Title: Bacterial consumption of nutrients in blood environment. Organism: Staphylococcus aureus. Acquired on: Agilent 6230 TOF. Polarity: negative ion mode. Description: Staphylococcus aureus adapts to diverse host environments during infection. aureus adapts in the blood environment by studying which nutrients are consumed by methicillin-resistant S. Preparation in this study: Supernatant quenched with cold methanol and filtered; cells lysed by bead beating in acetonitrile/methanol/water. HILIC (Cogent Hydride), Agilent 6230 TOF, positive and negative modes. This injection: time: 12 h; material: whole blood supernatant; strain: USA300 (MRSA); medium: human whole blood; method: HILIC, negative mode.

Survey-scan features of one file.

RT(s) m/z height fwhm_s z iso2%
136 497.218 1.2e4 9 - -
136 499.239 8.4e3 11 - -
136 390.953 7.8e3 5 - -
136 809.907 6.9e3 5 - -
136 814.964 6.8e3 4 - -
136 613.952 6.7e3 4 - -
136 464.209 6.1e3 6 - -
137 223.034 9.9e3 15 - -
137 488.940 8.4e3 6 - -
137 627.300 7.8e3 13 - -
137 248.044 6.9e3 8 - -
138 249.964 1.3e4 28 - -
138 222.981 1.3e4 8 - -
138 283.031 1.0e4 6 - -
138 246.061 7.7e3 6 - -
138 282.970 6.9e3 16 - -
138 180.039 6.6e3 7 - -
139 537.896 3.1e4 18 - -
139 439.919 3.0e4 15 - -
139 1066.927 2.3e4 22 - -
139 559.877 1.5e4 15 - -
139 578.218 1.5e4 9 - -
139 238.070 1.5e4 17 - -
139 639.307 1.2e4 22 - -
139 653.315 1.1e4 27 - -
139 454.189 9.0e3 5 - -
139 625.289 8.8e3 21 - -
139 412.123 8.6e3 5 - -
139 489.212 8.0e3 5 - -
139 676.193 7.9e3 6 - -
139 782.871 7.9e3 10 - -
139 221.031 7.8e3 5 - -
139 350.105 7.7e3 6 - -
139 389.076 7.5e3 5 - -
139 202.092 6.8e3 18 - -
139 146.031 6.2e3 12 - -
139 172.838 6.0e3 14 - -
140 453.195 3.1e4 9 - -
140 336.062 1.4e4 14 - -
140 1021.657 9.8e3 9 - -
140 461.902 9.8e3 10 - -
140 296.036 6.7e3 8 - -
141 657.856 1.9e4 18 - -
141 130.950 1.7e4 14 - -
141 656.298 9.3e3 11 - -
141 178.937 6.8e3 16 - -
142 464.311 1.1e4 7 - -
142 388.068 1.1e4 28 - -
142 602.254 1.1e4 5 - -
142 669.324 9.4e3 20 - -
142 565.269 7.8e3 10 - -
142 527.229 7.6e3 9 - -
142 679.835 7.5e3 6 - -
142 777.814 6.8e3 7 - -
142 523.090 6.8e3 9 - -
142 515.914 6.7e3 16 - -
142 400.911 6.3e3 13 - -
143 187.007 1.6e4 18 - -
143 439.087 1.5e4 15 - -
143 442.091 1.4e4 11 - -
143 562.287 1.4e4 8 - -
143 635.874 1.4e4 20 - -
143 536.234 1.3e4 6 - -
143 755.833 1.3e4 11 - -
143 667.330 1.1e4 15 - -
143 769.110 1.1e4 10 - -
143 537.249 1.0e4 9 - -
143 564.260 1.0e4 9 - -
143 1053.879 9.9e3 117 - -
143 616.277 9.7e3 11 - -
143 649.154 9.4e3 12 - -
143 670.309 9.1e3 16 - -
143 735.445 8.7e3 10 - -
143 671.134 8.6e3 8 - -
143 523.238 8.6e3 5 - -
143 765.374 8.5e3 13 - -
143 377.087 8.4e3 13 - -
143 373.071 8.3e3 9 - -
143 498.299 8.1e3 17 - -
143 287.999 8.1e3 6 - -
143 181.030 7.5e3 10 - -
143 427.089 7.4e3 8 - -
143 343.024 7.4e3 14 - -
143 537.324 7.3e3 4 - -
143 291.043 7.1e3 7 - -
143 173.999 6.9e3 14 - -
143 588.247 6.7e3 12 - -
144 160.969 1.9e4 78 - -
144 178.841 1.8e4 115 - -
144 469.144 1.6e4 25 - -
144 254.062 1.6e4 20 - -
144 263.016 1.5e4 13 - -
144 545.148 1.1e4 5 - -
144 379.092 1.0e4 8 - -
144 541.238 1.0e4 16 - -
144 563.126 8.8e3 18 - -
144 326.045 8.3e3 8 - -
144 205.028 7.9e3 18 - -
144 596.295 7.8e3 5 - -
144 681.342 7.3e3 20 - -
144 498.111 6.9e3 14 - -
144 683.328 6.9e3 12 - -
144 551.345 6.5e3 6 - -
145 242.050 2.6e4 17 - -
145 504.161 1.4e4 6 - -
145 171.059 1.2e4 37 - -
145 137.965 1.2e4 80 - -
145 265.034 1.2e4 16 - -
145 431.202 9.2e3 8 - -
145 573.211 9.0e3 16 - -
145 582.275 8.5e3 8 - -
145 1058.905 7.9e3 45 - -
145 547.225 7.9e3 29 - -
145 445.221 7.6e3 52 - -
145 547.124 7.1e3 13 - -
145 1027.671 7.1e3 23 - -
145 252.034 7.0e3 9 - -
145 462.295 6.9e3 5 - -
145 195.937 6.2e3 9 - -
145 89.021 6.0e3 23 - -
146 471.133 3.2e4 19 1 -
146 485.149 3.1e4 18 1 -
146 522.318 3.0e4 8 1 -
146 417.074 2.6e4 100 - -
146 165.023 2.5e4 10 - -
146 239.946 2.5e4 7 - -
146 110.977 1.9e4 39 - -
146 253.003 1.7e4 8 - -
146 483.171 1.6e4 27 1 -
146 426.163 1.5e4 21 - -
146 129.018 1.4e4 42 - -
146 367.104 1.3e4 32 - -
146 88.987 1.3e4 13 - -
146 455.119 1.2e4 22 - -
146 166.016 1.2e4 13 - -
146 274.905 1.1e4 18 - -
146 243.015 1.1e4 7 - -
146 309.162 1.1e4 26 - -
146 635.056 1.0e4 68 - -
146 560.262 9.4e3 7 - -
146 316.021 8.8e3 14 - -
146 223.956 8.7e3 7 - -
146 219.050 8.2e3 25 - -
146 997.639 8.2e3 67 - -
146 539.083 8.1e3 11 - -
146 72.993 7.4e3 24 - -
146 323.162 7.3e3 46 - -
146 555.232 6.9e3 7 - -
146 435.160 6.9e3 8 - -
146 80.916 6.8e3 15 - -
146 357.002 6.7e3 30 - -
146 78.918 6.2e3 7 - -
146 114.934 6.0e3 24 - -
146 1039.681 5.8e3 18 - -
147 475.230 3.0e4 9 - -
147 515.167 2.2e4 25 - -
147 461.211 2.2e4 9 - -
147 489.242 2.2e4 10 - -
147 1011.653 2.1e4 23 1 -
147 495.184 1.7e4 26 - -
147 180.031 1.7e4 15 - -
147 407.136 1.6e4 23 - -
147 499.165 1.6e4 38 - -
147 272.925 1.6e4 18 - -
147 457.119 1.5e4 14 - -
147 465.164 1.4e4 11 - -
147 549.113 1.4e4 18 - -
147 212.016 1.3e4 14 - -
147 157.015 1.2e4 8 - -
147 393.114 1.2e4 12 - -
147 391.150 1.1e4 13 - -
147 486.154 1.1e4 8 - -
147 100.003 1.0e4 21 - -
147 208.018 8.8e3 17 - -
147 236.091 8.8e3 22 - -
147 766.749 8.7e3 44 - -
147 581.124 8.4e3 6 - -
147 849.348 8.2e3 15 - -
147 295.128 7.7e3 48 - -
147 200.092 7.7e3 10 - -
147 447.201 7.5e3 6 - -
147 248.037 7.2e3 34 - -
147 348.954 7.0e3 8 - -
147 187.942 6.9e3 22 - -
147 237.062 6.9e3 7 - -
147 354.885 6.8e3 17 - -
147 417.197 6.7e3 28 - -
148 254.913 2.5e4 47 - -
148 352.890 2.3e4 22 - -
148 519.193 2.3e4 5 - -
148 254.983 2.2e4 32 - -
148 441.104 2.1e4 13 - -
148 533.209 1.9e4 24 - -
148 222.967 1.7e4 21 - -
148 364.945 1.7e4 19 - -
148 799.531 1.4e4 21 1 -
148 537.076 1.4e4 25 - -
148 353.208 1.2e4 18 - -
148 567.106 1.1e4 14 - -
148 316.017 9.8e3 8 - -
